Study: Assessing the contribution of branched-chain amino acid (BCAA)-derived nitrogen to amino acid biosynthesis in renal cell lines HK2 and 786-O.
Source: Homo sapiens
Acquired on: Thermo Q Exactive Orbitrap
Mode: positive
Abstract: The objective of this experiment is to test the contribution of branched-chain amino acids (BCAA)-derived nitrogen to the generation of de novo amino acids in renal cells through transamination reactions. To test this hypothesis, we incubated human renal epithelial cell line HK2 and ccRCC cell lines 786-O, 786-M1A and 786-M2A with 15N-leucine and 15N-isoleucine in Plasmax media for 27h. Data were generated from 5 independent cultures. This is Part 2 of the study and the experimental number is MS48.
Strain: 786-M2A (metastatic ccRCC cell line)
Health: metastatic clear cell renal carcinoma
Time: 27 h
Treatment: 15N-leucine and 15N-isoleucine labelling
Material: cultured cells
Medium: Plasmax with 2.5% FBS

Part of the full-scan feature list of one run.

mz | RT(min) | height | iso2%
310.112 | 8.88 | 3.6e5 | -
125.071 | 8.88 | 2.9e5 | -
232.190 | 8.88 | 2.6e5 | -
233.063 | 8.88 | 2.4e5 | -
463.978 | 8.88 | 2.0e5 | -
90.091 | 8.88 | 2.0e5 | -
143.081 | 8.88 | 1.6e5 | -
292.102 | 8.88 | 1.5e5 | -
277.198 | 8.88 | 1.4e5 | -
528.069 | 8.88 | 1.4e5 | -
163.053 | 8.88 | 1.3e5 | -
447.159 | 8.88 | 1.1e5 | -
144.993 | 8.88 | 1.0e5 | -
610.974 | 8.88 | 9.9e4 | -
381.073 | 8.90 | 7.2e5 | -
386.125 | 8.90 | 2.5e5 | -
295.000 | 8.90 | 2.4e5 | -
120.061 | 8.90 | 2.2e5 | -
177.054 | 8.90 | 2.1e5 | -
234.064 | 8.90 | 1.8e5 | -
448.062 | 8.90 | 1.6e5 | -
128.070 | 8.90 | 1.6e5 | -
261.159 | 8.90 | 1.1e5 | -
129.066 | 8.90 | 1.1e5 | -
596.215 | 8.90 | 9.5e4 | -
212.075 | 8.90 | 9.2e4 | -
275.103 | 8.92 | 8.0e5 | -
126.016 | 8.92 | 2.7e5 | -
122.096 | 8.92 | 1.7e5 | -
218.062 | 8.92 | 1.5e5 | -
168.076 | 8.92 | 1.5e5 | -
121.062 | 8.92 | 1.4e5 | -
117.091 | 8.92 | 1.3e5 | -
212.009 | 8.92 | 1.2e5 | -
188.128 | 8.92 | 9.3e4 | -
212.084 | 8.94 | 4.4e5 | -
245.080 | 8.94 | 3.2e5 | -
506.087 | 8.94 | 3.2e5 | -
441.996 | 8.94 | 2.3e5 | -
446.167 | 8.94 | 1.6e5 | -
252.048 | 8.94 | 1.5e5 | -
331.152 | 8.94 | 1.1e5 | -
332.094 | 8.94 | 1.1e5 | -
136.075 | 8.96 | 9.0e5 | -
420.014 | 8.96 | 3.7e5 | -
229.118 | 8.96 | 2.9e5 | -
141.138 | 8.96 | 2.5e5 | -
120.071 | 8.96 | 1.5e5 | -
306.180 | 8.96 | 1.5e5 | -
245.113 | 8.96 | 1.2e5 | -
423.182 | 8.96 | 1.2e5 | -
149.999 | 8.96 | 1.1e5 | -
350.112 | 8.98 | 9.9e5 | -
143.048 | 8.98 | 6.6e5 | -
88.075 | 8.98 | 6.5e5 | -
126.026 | 8.98 | 4.1e5 | -
248.112 | 8.98 | 2.2e5 | -
126.015 | 8.98 | 2.1e5 | -
126.006 | 8.98 | 1.8e5 | -
401.194 | 8.98 | 1.2e5 | -
304.299 | 8.98 | 1.1e5 | -
126.060 | 8.98 | 1.1e5 | -
168.068 | 8.98 | 1.1e5 | -
109.101 | 8.98 | 9.8e4 | -
344.227 | 8.98 | 9.5e4 | -
484.105 | 9.00 | 8.0e5 | -
315.157 | 9.00 | 7.4e5 | -
108.011 | 9.00 | 6.0e5 | -
398.032 | 9.00 | 5.9e5 | -
127.021 | 9.00 | 4.9e5 | -
523.047 | 9.00 | 4.8e5 | 23
359.091 | 9.00 | 4.8e5 | -
213.094 | 9.00 | 3.9e5 | -
501.065 | 9.00 | 1.8e5 | -
376.050 | 9.00 | 1.8e5 | -
273.018 | 9.00 | 1.5e5 | -
538.162 | 9.00 | 1.2e5 | -
147.080 | 9.00 | 1.1e5 | -
228.122 | 9.00 | 1.0e5 | -
173.080 | 9.00 | 1.0e5 | -
218.110 | 9.00 | 9.0e4 | -
237.075 | 9.00 | 9.0e4 | -
400.028 | 9.00 | 8.9e4 | -
127.025 | 9.02 | 1.2e6 | -
570.178 | 9.02 | 2.8e5 | -
169.044 | 9.02 | 2.5e5 | -
670.043 | 9.02 | 2.5e5 | -
212.127 | 9.02 | 2.4e5 | -
316.284 | 9.02 | 2.3e5 | -
246.021 | 9.02 | 2.1e5 | -
648.061 | 9.02 | 2.1e5 | -
215.094 | 9.02 | 2.0e5 | -
212.109 | 9.02 | 1.9e5 | -
609.119 | 9.02 | 1.5e5 | -
160.096 | 9.02 | 1.3e5 | -
308.090 | 9.02 | 1.2e5 | -
626.079 | 9.02 | 1.1e5 | -
382.200 | 9.02 | 1.1e5 | -
486.101 | 9.02 | 8.8e4 | -
189.030 | 9.04 | 2.6e5 | -
212.064 | 9.04 | 2.4e5 | -
127.019 | 9.04 | 1.7e5 | -
240.170 | 9.04 | 1.7e5 | -
189.123 | 9.04 | 1.2e5 | -
183.101 | 9.04 | 1.1e5 | -
212.012 | 9.04 | 1.1e5 | -
155.106 | 9.04 | 1.0e5 | -
168.051 | 9.07 | 1.8e5 | -
177.069 | 9.07 | 1.8e5 | -
692.024 | 9.07 | 1.2e5 | -
125.984 | 9.07 | 9.4e4 | -
235.912 | 9.09 | 1.0e6 | -
88.075 | 9.09 | 6.7e5 | -
194.117 | 9.09 | 5.2e5 | -
145.985 | 9.09 | 4.5e5 | -
236.112 | 9.09 | 1.9e5 | -
232.040 | 9.09 | 1.8e5 | -
151.032 | 9.09 | 1.7e5 | -
227.102 | 9.09 | 1.3e5 | -
212.124 | 9.09 | 1.3e5 | -
103.086 | 9.09 | 1.1e5 | -
234.089 | 9.09 | 1.1e5 | -
156.102 | 9.09 | 1.0e5 | -
106.086 | 9.11 | 7.7e5 | -
98.984 | 9.11 | 7.2e5 | -
545.029 | 9.11 | 2.2e5 | -
567.010 | 9.11 | 1.3e5 | -
245.149 | 9.11 | 1.2e5 | -
177.112 | 9.11 | 9.2e4 | -
166.143 | 9.11 | 9.0e4 | -
234.133 | 9.13 | 2.2e5 | -
322.154 | 9.13 | 2.0e5 | -
196.063 | 9.13 | 1.1e5 | -
588.992 | 9.15 | 1.1e5 | -
528.069 | 9.15 | 8.7e4 | -
116.070 | 9.17 | 1.1e6 | -
343.152 | 9.17 | 2.7e5 | -
209.978 | 9.19 | 1.5e5 | -
142.117 | 9.19 | 1.2e5 | -
79.021 | 9.22 | 1.1e5 | -
173.092 | 9.22 | 8.8e4 | -
462.145 | 9.22 | 8.7e4 | -
86.060 | 9.24 | 8.7e5 | -
212.105 | 9.24 | 2.6e5 | -
101.115 | 9.24 | 1.7e5 | -
105.953 | 9.24 | 1.5e5 | -
133.062 | 9.24 | 1.1e5 | -
335.094 | 9.26 | 3.2e5 | -
204.123 | 9.26 | 2.1e5 | -
117.067 | 9.26 | 1.9e5 | -
336.310 | 9.26 | 1.5e5 | -
203.052 | 9.28 | 7.0e5 | -
328.186 | 9.28 | 2.2e5 | -
376.268 | 9.28 | 2.1e5 | -
123.040 | 9.28 | 1.7e5 | -
235.153 | 9.28 | 1.3e5 | -
86.060 | 9.30 | 7.3e5 | -
114.055 | 9.30 | 3.1e5 | -
95.060 | 9.30 | 2.6e5 | -
189.087 | 9.30 | 2.3e5 | -
129.138 | 9.30 | 2.1e5 | -
152.128 | 9.30 | 2.0e5 | -
157.170 | 9.32 | 7.7e5 | -
416.055 | 9.32 | 3.7e5 | -
98.984 | 9.34 | 9.5e5 | -
230.095 | 9.34 | 3.5e5 | -
346.031 | 9.34 | 3.2e5 | -
157.073 | 9.36 | 6.0e5 | -
111.055 | 9.36 | 1.8e5 | -
131.081 | 9.38 | 4.8e5 | -
264.142 | 9.43 | 4.9e5 | -
114.127 | 9.45 | 9.2e5 | -
130.159 | 9.45 | 6.6e5 | -
91.988 | 9.47 | 2.2e5 | -
673.299 | 9.49 | 3.9e5 | -
115.050 | 9.49 | 3.5e5 | -
520.248 | 9.51 | 9.8e5 | -
622.247 | 9.51 | 9.0e5 | -
139.017 | 9.53 | 1.1e6 | -
235.024 | 9.53 | 7.9e5 | -
416.197 | 9.53 | 3.1e5 | -
124.999 | 9.55 | 1.2e6 | -
291.130 | 9.55 | 9.0e5 | -
87.078 | 9.55 | 7.4e5 | -
474.177 | 9.57 | 9.6e5 | -
134.077 | 9.57 | 9.4e5 | -
98.983 | 9.59 | 1.0e6 | -
258.059 | 9.59 | 9.5e5 | -
646.281 | 9.59 | 8.3e5 | -
87.079 | 9.61 | 7.0e5 | -
553.167 | 9.64 | 1.1e6 | -
523.198 | 9.64 | 6.5e5 | -
748.280 | 9.68 | 1.1e6 | -
537.695 | 9.68 | 1.0e6 | -
364.079 | 9.68 | 5.3e5 | -
408.642 | 9.70 | 1.0e6 | -
302.073 | 9.70 | 8.7e5 | -
514.186 | 9.72 | 9.2e5 | -
440.060 | 9.72 | 7.2e5 | -
536.164 | 9.72 | 4.7e5 | -
384.065 | 9.72 | 4.3e5 | -
473.168 | 9.74 | 9.6e5 | -
469.197 | 9.76 | 1.1e6 | -
221.018 | 9.76 | 4.8e5 | -
86.095 | 9.76 | 4.1e5 | -
98.984 | 9.78 | 9.3e5 | -
86.060 | 9.78 | 6.8e5 | -
385.635 | 9.78 | 4.4e5 | -
149.117 | 9.80 | 5.8e5 | -
394.352 | 9.80 | 2.9e5 | -
411.092 | 9.80 | 2.7e5 | -
156.082 | 9.85 | 3.8e5 | -
270.147 | 9.85 | 2.5e5 | -
101.115 | 9.85 | 2.2e5 | -
156.096 | 9.85 | 2.1e5 | -
111.055 | 9.87 | 4.0e5 | -
258.140 | 9.87 | 3.2e5 | -
108.055 | 9.87 | 2.1e5 | -
375.198 | 9.87 | 1.7e5 | -
228.268 | 9.87 | 1.4e5 | -
122.096 | 9.89 | 1.9e5 | -
236.112 | 9.89 | 1.8e5 | -
82.052 | 9.89 | 1.8e5 | -
125.107 | 9.89 | 1.8e5 | -
95.060 | 9.89 | 1.7e5 | -
351.112 | 9.89 | 1.7e5 | -
88.075 | 9.91 | 8.4e5 | -
157.073 | 9.91 | 6.8e5 | -
482.403 | 9.91 | 2.8e5 | -
310.235 | 9.91 | 1.8e5 | -
172.133 | 9.91 | 1.6e5 | -
117.066 | 9.91 | 1.5e5 | -
79.021 | 9.91 | 1.5e5 | -
193.143 | 9.93 | 3.7e5 | -
88.112 | 9.93 | 2.9e5 | -
320.242 | 9.93 | 2.4e5 | -
217.129 | 9.93 | 1.7e5 | -
198.185 | 9.93 | 1.6e5 | -
212.126 | 9.93 | 1.5e5 | -
280.164 | 9.93 | 1.4e5 | -
200.172 | 9.95 | 5.3e5 | -
240.142 | 9.95 | 4.8e5 | -
212.086 | 9.95 | 2.1e5 | -
380.336 | 9.95 | 1.9e5 | -
256.165 | 9.95 | 1.8e5 | -
117.091 | 9.95 | 1.7e5 | -
236.149 | 9.95 | 1.5e5 | -
300.201 | 9.95 | 1.4e5 | -
86.096 | 9.95 | 1.4e5 | -
405.198 | 9.95 | 1.3e5 | -
350.113 | 9.97 | 5.1e5 | -
130.042 | 9.97 | 2.9e5 | -
239.148 | 9.97 | 2.5e5 | -
139.050 | 9.97 | 2.0e5 | -
322.153 | 9.97 | 1.4e5 | -
102.055 | 9.99 | 4.2e5 | -
253.179 | 9.99 | 2.4e5 | -
526.430 | 9.99 | 2.2e5 | -
145.097 | 9.99 | 1.8e5 | -
245.149 | 9.99 | 1.7e5 | -
538.162 | 9.99 | 1.0e5 | -
142.117 | 9.99 | 8.9e4 | -
114.127 | 10.01 | 5.7e5 | -
147.094 | 10.01 | 4.4e5 | -
130.064 | 10.01 | 3.9e5 | -
142.159 | 10.01 | 3.4e5 | -
146.092 | 10.01 | 2.9e5 | -
213.022 | 10.01 | 2.4e5 | -
142.122 | 10.01 | 1.9e5 | -
468.388 | 10.01 | 1.6e5 | -
448.142 | 10.04 | 7.5e5 | -
130.054 | 10.04 | 6.4e5 | -
258.124 | 10.04 | 4.9e5 | -
130.033 | 10.04 | 4.0e5 | -
367.163 | 10.04 | 3.5e5 | -
129.138 | 10.04 | 3.0e5 | -
359.090 | 10.04 | 2.9e5 | -
240.170 | 10.04 | 1.7e5 | -
193.133 | 10.04 | 1.2e5 | -
191.040 | 10.06 | 1.1e6 | -
358.163 | 10.06 | 6.1e5 | -
152.032 | 10.06 | 6.0e5 | -
222.169 | 10.06 | 2.9e5 | -
350.325 | 10.06 | 2.0e5 | -
138.066 | 10.06 | 2.0e5 | -
570.456 | 10.06 | 1.9e5 | -
151.111 | 10.06 | 1.7e5 | -
144.985 | 10.06 | 1.1e5 | -
527.141 | 10.06 | 9.0e4 | -
102.055 | 10.08 | 6.4e5 | -
402.127 | 10.08 | 5.5e5 | -
185.032 | 10.08 | 4.5e5 | -
329.014 | 10.08 | 9.6e4 | -
151.047 | 10.10 | 1.0e6 | -
162.112 | 10.10 | 8.8e5 | -
132.100 | 10.10 | 3.4e5 | -
313.175 | 10.10 | 2.1e5 | -
95.060 | 10.10 | 1.9e5 | -
108.080 | 10.10 | 1.8e5 | -
147.057 | 10.12 | 7.0e5 | -
131.047 | 10.12 | 4.8e5 | -
147.095 | 10.12 | 4.7e5 | -
380.145 | 10.12 | 3.1e5 | -
130.066 | 10.12 | 3.1e5 | -
174.992 | 10.12 | 1.9e5 | -
427.153 | 10.12 | 1.8e5 | -
189.123 | 10.12 | 1.6e5 | -
345.074 | 10.12 | 8.8e4 | -
434.126 | 10.12 | 8.7e4 | -
298.096 | 10.14 | 1.7e5 | -
232.040 | 10.14 | 1.5e5 | -
248.034 | 10.14 | 1.3e5 | -
306.245 | 10.14 | 8.7e4 | -
132.065 | 10.16 | 3.1e5 | -
220.182 | 10.16 | 2.2e5 | -
81.045 | 10.16 | 1.8e5 | -
388.226 | 10.16 | 1.7e5 | -
116.034 | 10.16 | 1.5e5 | -
250.118 | 10.16 | 1.3e5 | -
170.096 | 10.16 | 1.3e5 | -
146.983 | 10.16 | 9.0e4 | -
130.086 | 10.18 | 2.6e5 | -
107.070 | 10.18 | 2.4e5 | -
134.057 | 10.18 | 2.4e5 | -
177.024 | 10.18 | 2.3e5 | -
317.192 | 10.18 | 1.4e5 | -
408.367 | 10.18 | 1.3e5 | -
405.208 | 10.20 | 1.1e6 | -
155.042 | 10.20 | 6.4e5 | -
132.102 | 10.20 | 3.7e5 | -
136.061 | 10.20 | 3.5e5 | -
151.096 | 10.20 | 3.3e5 | -
147.983 | 10.20 | 2.8e5 | -
147.168 | 10.20 | 2.6e5 | -
106.086 | 10.20 | 2.6e5 | -
156.083 | 10.20 | 2.2e5 | -
130.010 | 10.20 | 1.8e5 | -
108.080 | 10.20 | 1.7e5 | -
151.032 | 10.20 | 1.6e5 | -
253.014 | 10.20 | 1.5e5 | -
97.039 | 10.20 | 1.5e5 | -
103.086 | 10.20 | 1.3e5 | -
171.061 | 10.20 | 1.2e5 | -
236.148 | 10.20 | 9.0e4 | -
251.069 | 10.22 | 2.9e5 | -
132.119 | 10.22 | 2.7e5 | -
125.090 | 10.22 | 1.4e5 | -
237.196 | 10.22 | 1.4e5 | -
87.055 | 10.22 | 1.3e5 | -
158.173 | 10.22 | 1.2e5 | -
132.095 | 10.22 | 1.2e5 | -
129.127 | 10.22 | 1.2e5 | -
336.310 | 10.22 | 1.1e5 | -
109.101 | 10.22 | 1.1e5 | -
332.185 | 10.24 | 3.5e5 | -
195.122 | 10.24 | 3.2e5 | -
424.362 | 10.24 | 1.9e5 | -
215.163 | 10.24 | 1.0e5 | -
279.158 | 10.26 | 4.5e5 | -
207.159 | 10.26 | 2.0e5 | -
166.097 | 10.26 | 1.6e5 | -
89.059 | 10.26 | 1.6e5 | -
235.154 | 10.26 | 1.3e5 | -
144.927 | 10.26 | 1.1e5 | -
142.117 | 10.26 | 1.0e5 | -
540.445 | 10.26 | 1.0e5 | -
126.136 | 10.26 | 9.3e4 | -
129.077 | 10.26 | 8.9e4 | -
131.081 | 10.29 | 1.6e5 | -
260.221 | 10.29 | 1.4e5 | -
202.921 | 10.29 | 1.3e5 | -
190.049 | 10.29 | 1.3e5 | -
168.946 | 10.29 | 1.3e5 | -
141.138 | 10.29 | 1.1e5 | -
137.984 | 10.29 | 9.9e4 | -
128.953 | 10.31 | 8.1e5 | -
164.066 | 10.31 | 2.7e5 | -
416.054 | 10.31 | 2.1e5 | -
310.234 | 10.31 | 2.0e5 | -
263.073 | 10.31 | 2.0e5 | -
610.182 | 10.31 | 1.8e5 | -
127.086 | 10.31 | 1.6e5 | -
418.052 | 10.31 | 1.6e5 | -
157.097 | 10.31 | 9.4e4 | -
94.065 | 10.31 | 9.1e4 | -
144.138 | 10.31 | 8.9e4 | -
141.113 | 10.33 | 1.2e6 | -
87.044 | 10.33 | 1.1e6 | -
180.044 | 10.33 | 3.7e5 | -
105.067 | 10.33 | 2.8e5 | -
246.180 | 10.33 | 2.7e5 | -
346.030 | 10.33 | 2.6e5 | -
309.202 | 10.33 | 2.1e5 | -
163.053 | 10.33 | 2.0e5 | -
89.071 | 10.33 | 1.8e5 | -
128.107 | 10.33 | 1.6e5 | -
388.226 | 10.33 | 1.6e5 | -
203.223 | 10.33 | 1.4e5 | -
115.075 | 10.33 | 1.3e5 | -
198.112 | 10.33 | 1.3e5 | -
